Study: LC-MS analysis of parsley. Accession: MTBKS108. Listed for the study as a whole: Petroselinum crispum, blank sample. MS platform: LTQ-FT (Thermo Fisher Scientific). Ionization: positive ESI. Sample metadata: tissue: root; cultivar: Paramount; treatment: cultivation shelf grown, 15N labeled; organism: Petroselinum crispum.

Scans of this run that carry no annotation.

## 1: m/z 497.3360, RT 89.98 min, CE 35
(185.0440, 31)  (479.4124, 100).

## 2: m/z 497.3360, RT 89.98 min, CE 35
(185.0279, 42)  (479.4577, 100)  (480.4807, 37).

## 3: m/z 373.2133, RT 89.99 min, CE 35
(114.9056, 3)  (142.9573, 13)  (184.9985, 100).

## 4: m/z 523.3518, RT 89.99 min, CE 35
(185.0393, 100)  (504.7588, 8)  (505.4734, 68).

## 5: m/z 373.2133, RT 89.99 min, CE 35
(142.9832, 13)  (185.0158, 100)  (186.0300, 4).

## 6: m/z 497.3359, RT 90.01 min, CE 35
(185.0718, 33)  (479.4085, 100).

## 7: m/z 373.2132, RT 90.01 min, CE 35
(142.9543, 14)  (184.9996, 100).

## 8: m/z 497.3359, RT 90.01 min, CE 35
(185.0259, 40)  (479.4457, 100)  (480.4469, 41).

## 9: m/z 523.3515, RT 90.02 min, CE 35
(184.1732, 4)  (185.0497, 100)  (505.4936, 81).

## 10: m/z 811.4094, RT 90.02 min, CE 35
(419.3711, 4)  (420.4208, 4)  (483.5463, 6)  (497.4875, 24)  (498.4833, 38)  (499.5193, 8)  (613.4921, 4)  (644.8140, 4)  (645.4860, 12)  (663.3409, 17)  (717.5953, 8)  (775.4731, 4)  (792.5717, 23)  (793.3768, 100).

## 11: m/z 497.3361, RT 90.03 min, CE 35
(185.0410, 33)  (478.7221, 6)  (479.4484, 100).

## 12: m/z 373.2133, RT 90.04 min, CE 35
(142.9372, 14)  (185.0167, 100).

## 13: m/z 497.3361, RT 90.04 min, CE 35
(185.0813, 42)  (479.4848, 100)  (480.5109, 43).

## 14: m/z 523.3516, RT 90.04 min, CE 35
(185.0248, 100)  (504.7976, 7)  (505.4951, 68).

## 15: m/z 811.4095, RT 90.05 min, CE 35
(313.3571, 5)  (420.3877, 5)  (497.4695, 14)  (498.4527, 23)  (499.5522, 5)  (613.4946, 3)  (645.3583, 14)  (662.7381, 7)  (663.4184, 15)  (681.2426, 4)  (717.4066, 9)  (735.5759, 4)  (792.4304, 15)  (793.4452, 100).

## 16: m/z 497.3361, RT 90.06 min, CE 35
(185.0503, 33)  (479.4287, 100).

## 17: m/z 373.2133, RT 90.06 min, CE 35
(143.0017, 15)  (185.0021, 100).

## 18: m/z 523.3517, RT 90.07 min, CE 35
(185.0530, 100)  (505.4393, 65).

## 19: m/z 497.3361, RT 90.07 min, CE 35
(185.0215, 42)  (479.4763, 100)  (480.4936, 42).

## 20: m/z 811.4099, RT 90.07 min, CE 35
(419.4056, 3)  (483.5430, 3)  (497.4306, 17)  (498.5272, 23)  (499.5533, 6)  (515.3350, 4)  (645.2869, 12)  (663.3266, 22)  (717.5123, 12)  (735.5702, 4)  (792.6218, 23)  (793.4382, 100).

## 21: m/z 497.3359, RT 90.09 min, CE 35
(185.0636, 31)  (478.8498, 7)  (479.4825, 100).

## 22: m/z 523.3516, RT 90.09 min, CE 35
(185.0114, 100)  (505.4474, 69).

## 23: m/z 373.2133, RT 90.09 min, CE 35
(142.9943, 13)  (184.9797, 100).

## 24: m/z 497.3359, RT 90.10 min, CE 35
(185.0465, 46)  (479.4855, 100)  (480.4541, 46).

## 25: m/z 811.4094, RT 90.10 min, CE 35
(419.3701, 4)  (483.3956, 4)  (497.4994, 13)  (498.5249, 22)  (499.6056, 5)  (515.4908, 4)  (645.5244, 12)  (662.4254, 5)  (663.3934, 19)  (717.3840, 12)  (735.4924, 4)  (775.5259, 6)  (792.5137, 20)  (793.4504, 100).

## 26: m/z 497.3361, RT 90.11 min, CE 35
(185.0986, 31)  (479.4283, 100).

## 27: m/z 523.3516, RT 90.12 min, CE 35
(184.1783, 4)  (185.0542, 100)  (505.4659, 69).

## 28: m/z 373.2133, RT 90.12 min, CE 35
(143.0488, 15)  (184.1442, 6)  (185.0933, 100).

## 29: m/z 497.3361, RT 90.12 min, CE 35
(185.0515, 43)  (186.1218, 3)  (479.4578, 100)  (480.4558, 43).

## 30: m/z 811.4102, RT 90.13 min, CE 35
(419.4828, 3)  (483.4120, 4)  (497.5894, 16)  (498.5125, 16)  (499.5000, 4)  (515.3077, 3)  (645.5545, 12)  (662.7947, 5)  (663.3981, 14)  (717.5018, 10)  (735.5847, 6)  (775.5507, 3)  (792.6435, 22)  (793.5311, 100).
